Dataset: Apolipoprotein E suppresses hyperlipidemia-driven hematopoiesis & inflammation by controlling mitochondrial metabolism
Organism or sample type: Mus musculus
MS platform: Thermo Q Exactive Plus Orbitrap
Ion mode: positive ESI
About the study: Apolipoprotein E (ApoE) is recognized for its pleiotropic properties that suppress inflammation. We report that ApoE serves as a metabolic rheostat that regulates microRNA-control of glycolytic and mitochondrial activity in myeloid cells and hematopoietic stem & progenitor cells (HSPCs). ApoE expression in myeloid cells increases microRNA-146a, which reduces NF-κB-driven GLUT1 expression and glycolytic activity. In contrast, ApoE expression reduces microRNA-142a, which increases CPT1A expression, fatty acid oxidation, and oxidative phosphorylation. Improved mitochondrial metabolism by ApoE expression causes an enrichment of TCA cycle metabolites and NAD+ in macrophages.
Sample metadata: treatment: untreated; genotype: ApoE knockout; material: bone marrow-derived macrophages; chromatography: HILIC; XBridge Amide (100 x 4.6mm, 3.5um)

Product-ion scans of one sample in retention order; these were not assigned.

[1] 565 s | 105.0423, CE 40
Vs > 60 % at m/z 64.0161,70.5357,91.8537.
S 25–60 % at m/z 54.2873,54.3718,57.6694,72.3867,77.8071,79.8769,81.2568,88.1347.

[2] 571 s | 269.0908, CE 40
Vs > 60 % at m/z 104.9924.

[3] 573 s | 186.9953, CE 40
Vs > 60 % at m/z 104.9924.

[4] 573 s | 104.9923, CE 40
Vs > 60 % at m/z 64.0159.
S 25–60 % at m/z 55.6034,60.3102,61.7642,66.6553,71.3135,77.9326.

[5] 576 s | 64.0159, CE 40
Vs > 60 % at m/z 55.7523,59.4623,60.6726.

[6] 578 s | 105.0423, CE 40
Vs > 60 % at m/z 64.0159.
S 25–60 % at m/z 51.6320,54.7323,56.3865,58.2025,71.7009,80.2524,81.2569,87.4388.

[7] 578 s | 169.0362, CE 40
Vs > 60 % at m/z 51.9736,53.8440,55.3833,61.9160,62.7598,66.7160,71.1587,78.7269,85.1271.

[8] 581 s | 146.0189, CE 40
Vs > 60 % at m/z 104.9925.
M 5–25 % at m/z 53.6382,60.1747,93.7922,97.1330.
W ≤ 5 % at m/z 59.1826.

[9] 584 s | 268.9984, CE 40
Vs > 60 % at m/z 104.9924.

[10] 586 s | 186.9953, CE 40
Vs > 60 % at m/z 104.9924.

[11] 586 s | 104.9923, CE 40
Vs > 60 % at m/z 64.0159.
S 25–60 % at m/z 50.6723,70.2182,73.5228,79.3418,80.6323,87.5095,89.2771.

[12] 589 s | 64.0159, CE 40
Vs > 60 % at m/z 50.6021,50.8213,51.1448,51.4432,51.8471,52.0788,52.6206,54.3014,54.3596,54.6890,55.0710,55.9589,56.6811,57.2179,57.4654,58.7028,59.5108,60.0173,60.0253.

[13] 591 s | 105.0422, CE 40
Vs > 60 % at m/z 53.4311,64.0160,90.3721,93.8864.
S 25–60 % at m/z 50.7112,63.0120.

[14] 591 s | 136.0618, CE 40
Vs > 60 % at m/z 136.0620.
M 5–25 % at m/z 65.0632.

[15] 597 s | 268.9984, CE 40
Vs > 60 % at m/z 104.9923.

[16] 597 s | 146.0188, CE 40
Vs > 60 % at m/z 104.9923.
M 5–25 % at m/z 54.6228,60.3772,63.4111,64.6255,78.2788,87.9096,91.4513,124.2132.

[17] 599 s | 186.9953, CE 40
Vs > 60 % at m/z 104.9923.

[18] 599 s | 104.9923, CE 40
Vs > 60 % at m/z 64.0158,77.3843,79.2094,91.8506,95.7896.
S 25–60 % at m/z 52.2545,54.7324,56.6614,71.5321.

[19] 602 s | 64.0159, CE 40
Vs > 60 % at m/z 55.1798.

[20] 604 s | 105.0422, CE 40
Vs > 60 % at m/z 64.0160,74.9884,91.8539,94.3137,100.6982,102.3143.
S 25–60 % at m/z 51.2382,61.5805.

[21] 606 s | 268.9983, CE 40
Vs > 60 % at m/z 104.9923.
S 25–60 % at m/z 105.9957.

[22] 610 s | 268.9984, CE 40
Vs > 60 % at m/z 104.9923.

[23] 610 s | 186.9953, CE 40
Vs > 60 % at m/z 104.9923.

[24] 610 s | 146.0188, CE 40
Vs > 60 % at m/z 104.9923.
M 5–25 % at m/z 53.5714,57.3900,65.2918,75.8000,81.1278,83.7790,85.5838,135.6989.

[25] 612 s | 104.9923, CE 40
Vs > 60 % at m/z 52.7048,59.3824,65.0571,70.4661,91.8496,100.7210.

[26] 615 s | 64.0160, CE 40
Vs > 60 % at m/z 53.4322.

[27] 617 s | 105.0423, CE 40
Vs > 60 % at m/z 64.0161,91.8530,93.9837,97.3503.
S 25–60 % at m/z 54.4413.

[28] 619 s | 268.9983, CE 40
Vs > 60 % at m/z 104.9924.
S 25–60 % at m/z 105.9958.

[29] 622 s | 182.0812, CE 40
Vs > 60 % at m/z 52.6254,78.5147,80.7625,86.4659,90.2751,95.2859,95.7154,176.7522.

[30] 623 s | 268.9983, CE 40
Vs > 60 % at m/z 104.9923.

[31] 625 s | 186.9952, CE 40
Vs > 60 % at m/z 104.9923.

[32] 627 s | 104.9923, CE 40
Vs > 60 % at m/z 64.0158.
S 25–60 % at m/z 55.7522,63.4967.

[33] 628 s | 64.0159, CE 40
Vs > 60 % at m/z 51.0796,60.8658.

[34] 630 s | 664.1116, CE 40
Vs > 60 % at m/z 104.9922,170.9641.
S 25–60 % at m/z 104.1070,186.9955.
M 5–25 % at m/z 191.0399,192.8342,252.9685,253.9706,461.1174,485.3947,501.0795,652.7278.

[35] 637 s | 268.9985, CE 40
Vs > 60 % at m/z 104.9924.

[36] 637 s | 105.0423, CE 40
Vs > 60 % at m/z 64.0159.
S 25–60 % at m/z 62.6316,73.2102,76.6097,91.3832,101.6655.

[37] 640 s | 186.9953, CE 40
Vs > 60 % at m/z 104.9924.

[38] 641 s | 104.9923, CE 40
Vs > 60 % at m/z 53.5735,56.5936,64.0162,73.8061,77.9253,94.1480.

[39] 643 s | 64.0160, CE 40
Vs > 60 % at m/z 50.3442,50.6290.

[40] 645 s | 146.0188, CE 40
Vs > 60 % at m/z 104.9924.
M 5–25 % at m/z 84.8221,96.4786,126.5933.
